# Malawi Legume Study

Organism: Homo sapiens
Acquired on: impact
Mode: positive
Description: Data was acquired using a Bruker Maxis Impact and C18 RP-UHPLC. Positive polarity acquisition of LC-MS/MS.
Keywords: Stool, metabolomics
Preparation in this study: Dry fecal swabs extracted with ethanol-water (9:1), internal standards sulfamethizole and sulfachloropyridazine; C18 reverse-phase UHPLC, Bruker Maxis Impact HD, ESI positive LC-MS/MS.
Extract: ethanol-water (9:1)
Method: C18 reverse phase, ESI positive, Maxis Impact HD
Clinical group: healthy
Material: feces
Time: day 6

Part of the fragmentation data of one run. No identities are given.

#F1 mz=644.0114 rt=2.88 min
strong (>30%): 644.015
medium (5-30%): 110.076 126.087 191.006 204.081 214.135 229.097 263.112 267.125 298.052 303.894 320.368 337.112 337.207 358.011 365.987 369.960 372.221 385.006 394.173 421.665 454.869 527.824 555.627 562.416 616.418 626.237 641.498

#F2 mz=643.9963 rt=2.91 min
strong (>30%): 140.069 142.089 150.083 197.080 227.016 236.992 270.117 302.148 313.190 331.986 333.100 405.914 414.061 417.218 464.504 464.791 481.224 493.854 495.006 508.272 549.772 569.128 588.946 592.738 602.030 638.706 641.033 641.366

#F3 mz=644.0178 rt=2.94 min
strong (>30%): 644.015
medium (5-30%): 170.133 208.066 216.041 240.037 255.719 270.116 290.139 300.138 309.148 337.067 342.076 367.094 388.931 393.972 397.360 405.252 406.162 443.193 482.083 489.161 518.309 533.341 539.460 539.916 558.987 602.026 616.492

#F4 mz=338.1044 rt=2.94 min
strong (>30%): 140.110 184.995 241.008 279.134 291.132 294.004 336.232 338.109
medium (5-30%): 82.064 105.033 110.080 133.103 143.030 178.888 204.225 216.982 245.064 266.245 277.181 285.100 288.998 295.109 299.140 301.089 301.168 302.116 314.740 331.218

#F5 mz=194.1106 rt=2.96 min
strong (>30%): 111.115 128.060 132.968 135.048 137.061 140.116 160.981 170.949 170.977 172.962 188.973

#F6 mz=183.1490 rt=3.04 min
strong (>30%): 156.138 183.147
medium (5-30%): 84.961 100.074 131.974 141.958 143.088 151.072 156.102 159.968 161.101
weak (<5%): 77.003 101.952 113.090 113.963 136.077 143.997 155.073 155.997 157.142 160.982 162.984 170.906 173.022

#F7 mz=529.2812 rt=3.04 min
strong (>30%): 147.043 204.104 421.215 529.284
medium (5-30%): 218.119 219.118 236.124 247.202 306.949 313.100 323.095 332.399 338.020 338.854 343.052 355.131 375.135 412.371 422.211 423.217 426.851 457.947 460.251 478.934 490.270 496.285 496.884 499.771

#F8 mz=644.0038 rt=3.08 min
strong (>30%): 644.009
medium (5-30%): 142.129 157.085 188.084 240.141 272.207 310.989 319.070 389.935 390.749 394.000 418.983 419.893 451.245 466.072 498.719 525.334 537.982 561.745 563.320 578.098 590.193 590.721 595.113 635.003 641.003 641.331 641.798

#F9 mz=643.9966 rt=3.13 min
strong (>30%): 128.071 167.120 202.112 203.099 210.094 233.854 251.030 257.932 266.291 324.868 336.045 360.130 448.869 469.051 469.521 475.574 476.051 497.841 519.003 519.160 527.951 533.493 558.149 568.148 592.694 603.582 616.153 622.017

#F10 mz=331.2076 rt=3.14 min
strong (>30%): 331.210
medium (5-30%): 86.092 123.079 142.091 149.062 216.108 266.885 308.906 329.194
weak (<5%): 90.975 128.043 135.006 164.986 183.997 201.108 205.121 206.103 213.161 213.978 225.040 249.899 253.036 254.088 284.151 291.125 301.115 307.027 309.950

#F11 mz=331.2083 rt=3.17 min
strong (>30%): 331.213
medium (5-30%): 146.119 149.055 158.084 184.134 186.111 201.051 233.086 234.119 286.101 309.058 329.197
weak (<5%): 75.042 149.126 169.004 172.007 186.034 194.242 212.964 214.129 215.120 225.110 250.942 256.906 271.093 284.956 303.203 313.170

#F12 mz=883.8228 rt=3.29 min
strong (>30%): 883.824
medium (5-30%): 169.136 183.152 205.125 225.089 334.186 341.216 377.224 389.012 412.243 420.210 433.264 470.776 589.395 597.910 599.249 637.310 669.956 681.269 693.171 749.948 753.414 785.434 785.850 806.790 808.543 844.455 880.995
